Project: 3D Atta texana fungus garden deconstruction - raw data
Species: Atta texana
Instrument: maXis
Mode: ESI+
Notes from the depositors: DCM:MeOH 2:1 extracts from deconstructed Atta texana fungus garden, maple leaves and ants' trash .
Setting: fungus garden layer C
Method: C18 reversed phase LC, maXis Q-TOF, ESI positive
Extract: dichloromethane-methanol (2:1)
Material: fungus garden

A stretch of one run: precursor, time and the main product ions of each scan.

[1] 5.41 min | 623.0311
540.0050, 100.0
623.0307, 91.0
477.9888, 37.4
558.0169, 30.4
475.9929, 25.0
393.9699, 23.4
455.9878, 18.9
413.9761, 15.9
415.9708, 14.6
331.9537, 12.0
541.0092, 10.7
351.9609, 9.6
457.9808, 7.6
289.9434, 7.5
353.9544, 6.0
291.9382, 4.5
395.9662, 4.5
287.9491, 4.4
329.9559, 4.1
373.9629, 4.1

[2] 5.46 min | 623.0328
540.0053, 100.0
623.0312, 91.1
477.9890, 36.1
558.0170, 34.7
475.9921, 22.2
393.9709, 21.4
455.9879, 21.2
413.9760, 14.3
415.9720, 11.9
331.9546, 11.8
541.0063, 11.7
351.9587, 8.6
457.9823, 6.2
289.9421, 5.8
478.9887, 5.7
391.9739, 5.2
353.9519, 5.0
287.9485, 4.5
395.9651, 4.4
333.9516, 4.2
290.9274, 4.2

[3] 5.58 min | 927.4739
297.0760, 100.0
323.0531, 51.6
249.1834, 31.8
341.0684, 28.5
121.0286, 25.2
267.1938, 25.1
324.0566, 19.8
359.0724, 17.6
342.0698, 12.6
213.1610, 11.8
298.0754, 9.9
925.4976, 9.9
337.1053, 9.5
325.0746, 9.3
253.0847, 9.2
423.3118, 8.8
485.3008, 8.3
622.2318, 7.9
181.0531, 7.8
295.0612, 7.7
268.2003, 7.6
441.2393, 7.5
485.3500, 7.3
361.1828, 7.3
305.1749, 7.1
262.1063, 7.0
461.2486, 6.9
421.2133, 6.7
559.3075, 6.5
565.2745, 6.5
229.1899, 6.4
614.2542, 6.4
324.1579, 6.3
698.4356, 6.3
585.3581, 6.2
217.1234, 6.1

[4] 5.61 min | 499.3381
499.3380, 100.0
497.3266, 18.3
183.1148, 18.1
159.1143, 17.9
481.2937, 15.8
151.1121, 14.9
147.1172, 14.1
109.0975, 13.6
233.1516, 12.3
189.0937, 12.1
199.1114, 12.0
193.1219, 11.9
173.0941, 11.7
245.1587, 11.7
135.0831, 11.4
168.0918, 11.4
149.1339, 11.2
187.1492, 11.2
453.3022, 10.9
203.1436, 10.2
485.3242, 10.0
241.1527, 9.9
201.0915, 9.8
427.3142, 9.8
145.0984, 9.7
213.1630, 9.7
185.1294, 9.6
455.3096, 9.6
121.0987, 9.5
243.1756, 9.4
297.1472, 9.4
377.2490, 9.4
175.1481, 9.1
260.2087, 9.0
227.1455, 8.9
451.2798, 8.9

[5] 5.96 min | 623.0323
540.0059, 100.0
623.0317, 89.1
477.9882, 39.2
558.0154, 32.9
475.9932, 27.9
455.9875, 23.9
393.9702, 23.6
415.9716, 16.4
413.9770, 14.9
541.0081, 13.8
331.9538, 13.3
351.9592, 8.5
289.9445, 8.1
457.9816, 7.1
329.9591, 5.5
353.9561, 4.8
478.9880, 4.6
290.9267, 4.6
559.0198, 4.5
395.9680, 4.2
287.9477, 4.0
269.9353, 4.0

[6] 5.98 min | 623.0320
540.0058, 100.0
623.0318, 93.0
477.9894, 40.6
558.0139, 33.7
393.9699, 23.2
475.9928, 21.8
455.9860, 19.4
413.9765, 16.9
415.9733, 14.5
541.0083, 14.1
331.9540, 9.5
457.9820, 8.7
351.9617, 8.6
289.9453, 8.2
559.0161, 6.0
291.9388, 5.3
395.9680, 5.3
269.9370, 5.3
329.9577, 4.8
478.9875, 4.7
290.9278, 4.4
287.9479, 4.3
125.9908, 4.1

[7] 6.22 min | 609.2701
609.2729, 100.0
317.2050, 32.5
551.2309, 19.5
549.2462, 18.1
519.2386, 15.5
579.2529, 14.6
607.2595, 12.5
95.0884, 11.8
189.1668, 11.8
580.2617, 9.0
552.2324, 8.7
168.0710, 8.5
132.0991, 8.1
429.3211, 8.1
318.2211, 8.0
607.4118, 7.5
157.0995, 7.4
477.2364, 7.4
198.0683, 7.1
119.0864, 6.8
607.3563, 6.6
235.1027, 6.5
494.3582, 6.5
135.1159, 6.4
213.1695, 6.4
318.1861, 6.4
111.0450, 6.2
227.0348, 6.2
169.0679, 6.1
426.3394, 6.1
247.1665, 6.0
521.2337, 5.9
199.1453, 5.8
203.1782, 5.8
233.1559, 5.8
210.0832, 5.7

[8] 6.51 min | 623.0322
540.0066, 100.0
623.0318, 95.0
477.9893, 39.1
558.0171, 35.3
393.9710, 25.9
475.9950, 22.9
455.9871, 19.8
413.9760, 16.7
415.9725, 14.1
541.0056, 12.8
331.9535, 11.5
351.9601, 10.6
289.9438, 9.0
353.9559, 7.0
457.9827, 6.1
373.9651, 5.7
329.9589, 5.7
333.9497, 5.4
269.9364, 5.3
290.9264, 4.8
559.0222, 4.7
245.9347, 4.6
287.9453, 4.1

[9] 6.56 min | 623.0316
540.0065, 100.0
623.0319, 85.6
477.9901, 38.4
558.0181, 35.2
393.9701, 26.0
475.9946, 23.6
455.9871, 21.1
413.9758, 15.2
331.9540, 14.4
415.9710, 13.7
541.0100, 13.4
351.9597, 9.4
289.9435, 7.1
457.9841, 6.7
329.9586, 5.4
333.9496, 5.1
269.9380, 5.1
478.9893, 5.0
349.9677, 4.8
395.9658, 4.8
373.9637, 4.5
290.9278, 4.5
352.9442, 4.4
353.9544, 4.3
204.9745, 4.2
287.9460, 4.1

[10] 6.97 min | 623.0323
540.0066, 100.0
623.0309, 97.3
477.9891, 38.5
558.0149, 34.4
475.9926, 28.8
393.9703, 23.1
455.9869, 20.9
607.2561, 18.4
331.9542, 15.3
413.9762, 14.2
415.9724, 14.2
351.9607, 11.6
541.0084, 10.4
547.2340, 8.9
289.9430, 8.1
457.9819, 7.7
575.2268, 7.5
589.2454, 5.7
608.2540, 5.2
290.9280, 5.1
287.9485, 5.0
478.9933, 5.0
395.9611, 4.8
373.9698, 4.6
269.9365, 4.6
559.0226, 4.6
353.9563, 4.3
391.9731, 4.1
309.9502, 4.0
245.9388, 4.0

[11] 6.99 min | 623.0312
540.0052, 100.0
623.0314, 94.2
606.2699, 84.8
477.9879, 43.2
558.0157, 32.0
530.2533, 28.0
607.2728, 27.5
546.2480, 26.3
547.2562, 24.5
475.9930, 22.5
501.2285, 21.0
393.9707, 20.1
455.9866, 18.4
413.9752, 13.5
503.2421, 13.5
537.2732, 13.2
415.9722, 12.7
541.0063, 12.6
520.2667, 11.5
331.9536, 11.5
531.2559, 10.4
502.2325, 9.9
548.2578, 9.6
465.2281, 9.2
351.9579, 7.9
457.9807, 7.6
518.2560, 7.0
289.9435, 5.9
519.2579, 5.8
353.9568, 5.7
608.2756, 5.3
395.9664, 5.1
373.9604, 4.9
559.0176, 4.8
492.2712, 4.5
521.2698, 4.4

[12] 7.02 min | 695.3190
635.2895, 100.0
636.2922, 43.6
637.2892, 13.1
575.2770, 8.6
602.2871, 4.8
693.4614, 4.3

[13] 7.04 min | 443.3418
119.0861, 100.0
145.1031, 79.5
109.1001, 76.5
133.1015, 74.4
189.1694, 70.5
187.1461, 68.8
173.0947, 64.9
123.1177, 63.2
189.1318, 61.5
191.1783, 60.7
213.1288, 60.2
107.0835, 56.0
131.0837, 53.8
135.1163, 53.4
185.1334, 51.3
159.1172, 49.1
175.1127, 48.7
425.3475, 48.7
203.1777, 47.9
271.1639, 47.4
211.1501, 45.3
229.1248, 44.5
149.1275, 44.0
155.0847, 44.0
319.2568, 43.6
199.1133, 41.0
108.0570, 40.2
160.1148, 40.2
161.1315, 39.8
241.1560, 37.2
109.0659, 36.3
255.2203, 35.9
179.1042, 35.5
147.0860, 33.8
297.2157, 33.8
441.2825, 33.8

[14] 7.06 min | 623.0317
540.0056, 100.0
623.0309, 99.3
477.9888, 37.6
558.0160, 32.0
393.9704, 22.9
475.9912, 20.2
455.9880, 19.8
415.9723, 14.2
413.9774, 13.1
331.9530, 12.4
541.0087, 11.9
457.9817, 7.3
351.9606, 6.8
395.9643, 5.7
289.9429, 5.4
287.9486, 5.2
204.9745, 4.8
333.9486, 4.3
353.9552, 4.3
373.9649, 4.3
291.9385, 4.1

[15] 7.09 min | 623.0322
623.0320, 100.0
540.0064, 90.7
477.9898, 36.8
558.0173, 32.0
475.9952, 18.7
393.9700, 18.2
455.9871, 15.0
415.9717, 13.7
541.0102, 10.7
331.9534, 10.0
413.9786, 9.7
289.9438, 5.9
351.9579, 5.1
457.9831, 5.0
373.9679, 4.6
311.9503, 4.0
269.9380, 4.0
290.9289, 4.0
478.9892, 3.9
353.9552, 3.8
333.9482, 3.8

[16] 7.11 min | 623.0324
623.0322, 100.0
540.0065, 97.0
558.0176, 33.2
477.9897, 31.7
475.9922, 24.2
393.9714, 21.7
455.9893, 17.9
415.9747, 14.4
541.0106, 14.4
413.9756, 14.3
331.9547, 14.1
289.9459, 7.6
351.9608, 7.4
457.9853, 5.6
353.9547, 5.3
478.9883, 4.9
416.9603, 4.1
311.9462, 4.0
333.9511, 4.0
269.9369, 3.9
559.0199, 3.9

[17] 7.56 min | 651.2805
651.2802, 100.0
593.2750, 23.6
591.2589, 12.2
594.2786, 8.0
533.2557, 3.6
592.2601, 3.2
460.2224, 1.6
595.2799, 1.6
534.2568, 1.4
461.2323, 1.3
575.2672, 1.2
459.2142, 1.0

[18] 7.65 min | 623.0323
540.0054, 100.0
623.0306, 96.6
477.9893, 38.3
558.0168, 33.2
393.9702, 20.6
475.9937, 20.2
455.9857, 20.0
415.9723, 19.1
331.9536, 13.3
541.0068, 13.2
413.9771, 13.1
351.9597, 8.0
289.9426, 7.5
457.9810, 6.2
353.9599, 6.1
329.9576, 5.5
478.9844, 5.2
333.9493, 5.1
290.9271, 5.0
373.9607, 4.9
287.9478, 4.4
559.0215, 4.4
561.2542, 4.3
621.2680, 4.2

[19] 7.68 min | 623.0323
540.0068, 100.0
623.0317, 97.8
477.9910, 37.1
558.0152, 34.6
393.9707, 23.3
475.9921, 20.8
455.9873, 19.1
413.9745, 15.1
541.0090, 12.5
415.9705, 10.4
331.9527, 9.6
351.9603, 7.9
289.9438, 6.9
457.9864, 6.8
478.9874, 6.1
395.9658, 5.6
290.9312, 5.3
287.9490, 4.9
291.9398, 4.6
373.9650, 4.0

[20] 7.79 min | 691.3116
691.3132, 100.0
593.2791, 18.3
631.2925, 16.0
632.3017, 6.3
594.2763, 3.7
689.2933, 3.5
163.1462, 3.3
461.2355, 3.2
460.2261, 3.0
533.2614, 2.8
689.4775, 2.7
534.2539, 2.1
592.2625, 2.1
663.3029, 2.1
473.2363, 1.9
633.2882, 1.9
177.1627, 1.8
229.1241, 1.7
504.2485, 1.7
465.3354, 1.6
575.2679, 1.6
207.1003, 1.6
262.1546, 1.6
209.1308, 1.6
503.2424, 1.6
519.2325, 1.5
687.4807, 1.5
227.1377, 1.5
661.2986, 1.5
516.2452, 1.5
126.0906, 1.4
487.2404, 1.4
429.3745, 1.4
257.1386, 1.3
189.0491, 1.3
462.2465, 1.3

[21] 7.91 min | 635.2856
635.2853, 100.0
575.2599, 20.4
576.2656, 7.5
535.2709, 3.9
579.2693, 3.2
606.2524, 3.1
633.4563, 2.8
552.2664, 2.8
621.2711, 2.4
159.1189, 2.3
106.0513, 2.2
461.2310, 2.1
465.2287, 2.0
459.3277, 1.8
517.2499, 1.8
459.2301, 1.7
534.2635, 1.7
607.2575, 1.7
632.4490, 1.7
595.2897, 1.6
449.2825, 1.6
460.2250, 1.6
473.2448, 1.6
577.2723, 1.6
620.2712, 1.5
462.2430, 1.5
505.2308, 1.5
547.2682, 1.5
447.2117, 1.5
100.0455, 1.4
177.0873, 1.4
175.1440, 1.3
163.1067, 1.3
577.2477, 1.3
97.0670, 1.3
561.2492, 1.3

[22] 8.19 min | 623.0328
540.0060, 100.0
623.0317, 97.1
558.0153, 34.7
477.9883, 33.9
393.9704, 27.2
475.9924, 23.8
455.9865, 18.0
413.9783, 15.3
415.9732, 13.3
331.9543, 13.3
541.0060, 10.6
351.9597, 9.2
457.9876, 6.3
287.9476, 5.9
289.9484, 5.0
333.9504, 4.9
247.9324, 4.6
478.9872, 4.5
290.9284, 4.3
329.9604, 4.2
125.9933, 4.1
395.9672, 4.1
291.9378, 4.1
373.9648, 4.1

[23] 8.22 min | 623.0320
540.0050, 100.0
623.0311, 88.9
477.9881, 33.3
558.0175, 32.0
455.9871, 25.2
393.9699, 23.5
475.9923, 22.2
413.9771, 14.2
415.9732, 13.8
331.9565, 12.7
351.9624, 12.0
541.0117, 9.9
457.9848, 8.7
289.9424, 7.9
333.9526, 7.1
287.9449, 5.7
329.9573, 5.5
290.9287, 5.3
269.9350, 4.9
204.9737, 4.6
478.9860, 4.5
291.9391, 4.2
395.9666, 4.2

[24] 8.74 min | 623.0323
623.0319, 100.0
540.0045, 95.3
477.9896, 39.1
558.0157, 37.0
475.9933, 27.2
455.9874, 24.0
393.9713, 19.2
415.9716, 17.6
413.9759, 13.7
331.9532, 12.7
541.0065, 12.2
351.9586, 10.7
269.9375, 6.5
289.9444, 6.3
395.9651, 5.6
457.9825, 5.2
353.9575, 5.1
373.9619, 4.8
125.9920, 4.7
287.9454, 4.1
311.9485, 4.1
349.9638, 3.9

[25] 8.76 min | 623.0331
540.0060, 100.0
623.0312, 84.4
477.9896, 34.7
558.0168, 28.4
393.9698, 26.2
475.9938, 24.1
455.9860, 22.3
415.9723, 16.6
413.9770, 15.0
331.9542, 13.9
351.9606, 11.5
541.0086, 10.5
289.9441, 7.2
457.9848, 6.2
559.0194, 5.3
395.9677, 5.2
291.9396, 5.1
269.9384, 4.9
353.9542, 4.6
329.9573, 4.4
125.9926, 4.3
311.9467, 4.3
333.9504, 4.1

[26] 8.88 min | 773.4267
593.2748, 100.0
773.4272, 58.6
592.2701, 56.0
533.2553, 40.2
594.2782, 26.1
595.2774, 10.4
534.2549, 10.0
184.0725, 7.6
771.5585, 5.7

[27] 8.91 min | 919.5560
593.2734, 100.0
919.5513, 75.2
591.2621, 57.1
901.5391, 49.1
902.5491, 42.0
917.5329, 40.3
533.2506, 34.4
609.2666, 34.0
594.2702, 31.8
592.2621, 31.7
608.2548, 31.2
623.2408, 22.9
610.2705, 22.2
899.5237, 20.6
881.5220, 20.3
903.5449, 19.7
607.2568, 18.0
563.2209, 15.6
548.2344, 15.3
624.2474, 13.8
534.2677, 13.0
575.2719, 12.7
547.2369, 12.2
531.2361, 10.9
520.2510, 10.7
627.2593, 10.2
823.5073, 10.1
884.5480, 9.9
900.5350, 9.8
531.2150, 9.7
915.6323, 9.7
109.1045, 9.0
175.1525, 8.9
503.2504, 8.9
107.0845, 8.4
885.5137, 8.2

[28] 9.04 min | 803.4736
593.2749, 100.0
533.2535, 43.2
801.4570, 37.8
592.2662, 34.9
594.2780, 33.4
803.4702, 21.0
534.2564, 13.8
595.2818, 7.4

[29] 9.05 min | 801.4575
593.2751, 100.0
533.2552, 51.2
801.4554, 48.1
592.2681, 37.4
594.2794, 29.0
534.2562, 14.6
595.2817, 7.9

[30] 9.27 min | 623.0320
540.0057, 100.0
623.0322, 93.6
558.0179, 43.6
477.9900, 39.7
475.9935, 23.9
393.9696, 20.2
415.9727, 15.2
541.0090, 13.0
455.9902, 12.9
413.9772, 12.1
331.9541, 10.3
351.9631, 9.9
291.9367, 9.3
289.9419, 8.9
457.9857, 8.2
269.9360, 6.9
373.9653, 6.5
478.9862, 6.1
353.9572, 6.0
395.9654, 5.9
559.0189, 5.7
287.9460, 5.5
125.9920, 4.9
290.9286, 4.8
349.9644, 4.8
329.9604, 4.7
602.0230, 4.4
437.3386, 4.4

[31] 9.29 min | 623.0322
623.0331, 100.0
540.0068, 98.3
477.9893, 52.2
558.0157, 39.6
475.9926, 28.8
393.9708, 27.4
455.9884, 22.3
413.9756, 14.9
415.9748, 14.5
331.9532, 13.4
541.0068, 11.9
351.9605, 11.5
269.9380, 8.9
457.9804, 8.6
291.9406, 8.5
290.9308, 6.8
287.9494, 6.5
411.9786, 5.7
353.9586, 5.4
289.9483, 5.3
204.9736, 5.3
437.3354, 5.1
211.0935, 5.1
478.9906, 5.0
395.9741, 5.0
288.9353, 4.8
247.9326, 4.7
349.9629, 4.4
309.9581, 4.4
332.9427, 4.4
311.9473, 4.1
333.9516, 4.1
352.9452, 3.9

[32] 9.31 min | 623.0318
540.0069, 100.0
623.0317, 97.8
477.9901, 40.4
558.0161, 33.4
393.9717, 30.6
475.9930, 26.6
455.9875, 20.0
415.9714, 19.1
331.9548, 15.9
413.9765, 12.2
541.0105, 11.8
351.9629, 10.8
289.9445, 8.5
395.9678, 7.9
457.9886, 7.0
333.9549, 6.5
287.9471, 5.7
290.9292, 5.4
353.9542, 5.1
311.9472, 4.8
329.9625, 4.8
494.0014, 4.4
204.9728, 4.2
125.9918, 4.2
411.9777, 4.1
211.0921, 4.1
456.9880, 4.1

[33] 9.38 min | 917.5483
625.2643, 100.0
643.2772, 42.6
593.2753, 37.4
605.2360, 36.4
901.5489, 35.5
592.2650, 30.4
551.2679, 30.3
917.5535, 27.5
623.2466, 25.2
607.2545, 24.5
591.2591, 23.1
639.2829, 20.6
552.2711, 19.0
565.2473, 18.8
883.5429, 17.8
608.2580, 17.6
900.5394, 16.4
626.2649, 15.0
902.5526, 15.0
606.2748, 14.6
642.2676, 14.2
606.2444, 13.8
533.2484, 12.3
903.5540, 12.1
575.2629, 12.0
520.2379, 11.7
609.2680, 11.4
884.5490, 11.2
899.5276, 10.7
594.2835, 9.4
915.5220, 9.0
823.5106, 8.4
531.2442, 7.5
644.2708, 7.5
677.3055, 7.3
624.2482, 7.0

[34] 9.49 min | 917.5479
551.2651, 100.0
593.2761, 90.7
533.2565, 55.8
605.2383, 52.9
592.2670, 45.4
901.5441, 44.7
917.5565, 43.6
552.2707, 42.5
639.2825, 42.5
520.2429, 39.7
594.2786, 37.0
575.2618, 31.6
606.2380, 29.2
641.2556, 27.7
759.4106, 27.5
606.2732, 26.0
548.2769, 25.8
623.2579, 24.0
829.4918, 23.1
591.2612, 20.0
902.5497, 19.8
899.5464, 18.7
661.3002, 18.6
915.6060, 17.6
492.2603, 13.9
521.2430, 13.2
625.2581, 12.9
519.2375, 12.6
624.2538, 12.6
638.2720, 12.5
580.2665, 11.9
595.2654, 11.8
915.5320, 11.3
677.3319, 11.1
640.2884, 11.0
883.5568, 10.8

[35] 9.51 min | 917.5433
593.2750, 100.0
551.2650, 95.2
917.5464, 59.7
533.2584, 49.8
520.2463, 48.1
594.2744, 45.1
639.2864, 43.4
592.2653, 41.2
605.2433, 35.4
623.2438, 34.4
552.2723, 33.1
801.4580, 31.2
591.2631, 28.5
802.4620, 25.7
902.5480, 23.4
548.2744, 23.2
641.2672, 22.1
534.2527, 21.3
901.5492, 21.2
492.2559, 20.9
899.5227, 19.9
884.5332, 18.9
915.6005, 18.7
519.2473, 18.6
640.2714, 16.5
759.4178, 16.5
606.2476, 15.7
883.5385, 15.5
758.4446, 15.4
607.2951, 15.2
608.2489, 15.0
609.2701, 14.9
660.3281, 12.9
900.5323, 12.9
641.2164, 12.0
789.4577, 11.8

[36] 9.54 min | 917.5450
551.2650, 100.0
593.2783, 95.8
592.2660, 61.4
705.3316, 60.0
607.2516, 51.9
594.2784, 50.2
917.5475, 47.7
623.2172, 45.9
533.2562, 45.7
552.2726, 44.1
773.4268, 43.4
623.2556, 39.0
639.2800, 37.2
520.2496, 33.9
901.5469, 32.9
591.2586, 32.1
609.2673, 26.2
640.2834, 24.2
899.5270, 24.0
641.2391, 19.1
608.2662, 18.6
624.2296, 18.6
605.2498, 17.1
563.1852, 16.8
610.2661, 16.4
575.2675, 16.3
789.4167, 16.3
704.3275, 15.6
564.2060, 15.0
553.2806, 14.7
638.2787, 14.7
772.4055, 14.6
902.5571, 14.1
881.5163, 13.2
915.5262, 13.2
716.3876, 12.4

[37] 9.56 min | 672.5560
165.0912, 100.0
181.1226, 36.5
166.0939, 11.1
217.1221, 9.0
429.3718, 8.9
203.1071, 7.9
427.3577, 7.6
111.0443, 6.6

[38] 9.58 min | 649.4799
649.4791, 100.0
468.3605, 24.1
647.4557, 17.4
405.3550, 13.5
204.1134, 10.4
551.3276, 9.8
189.1643, 8.3
227.1819, 6.7
335.2705, 6.1
469.3539, 6.1
109.0983, 5.5
423.3657, 5.3
631.4510, 5.2
145.1020, 4.9
283.2672, 4.9
217.1606, 4.7
495.2722, 4.6
135.0807, 4.5
241.2009, 4.5
310.3209, 4.5
169.1028, 4.3
215.1786, 4.3
647.5152, 4.3
252.1715, 4.3
325.2458, 4.2
229.1920, 4.1
191.1837, 4.0
242.1993, 4.0
476.3170, 3.9
125.0575, 3.8
468.3202, 3.8
209.1147, 3.7
200.0782, 3.7
205.1168, 3.6
559.3121, 3.6
327.3350, 3.6

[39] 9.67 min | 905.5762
627.2791, 100.0
905.5767, 82.7
567.2593, 43.4
626.2689, 32.5
628.2854, 26.6
903.5551, 15.6
593.2729, 13.7
568.2625, 11.3
885.5555, 8.7
594.2784, 6.7
631.2523, 6.4
609.2551, 5.3
575.2645, 5.0
629.2838, 4.1

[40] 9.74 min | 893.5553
539.2413, 100.0
540.2443, 30.1
615.2567, 16.1
893.5515, 14.5
616.2545, 5.9
541.2514, 5.1
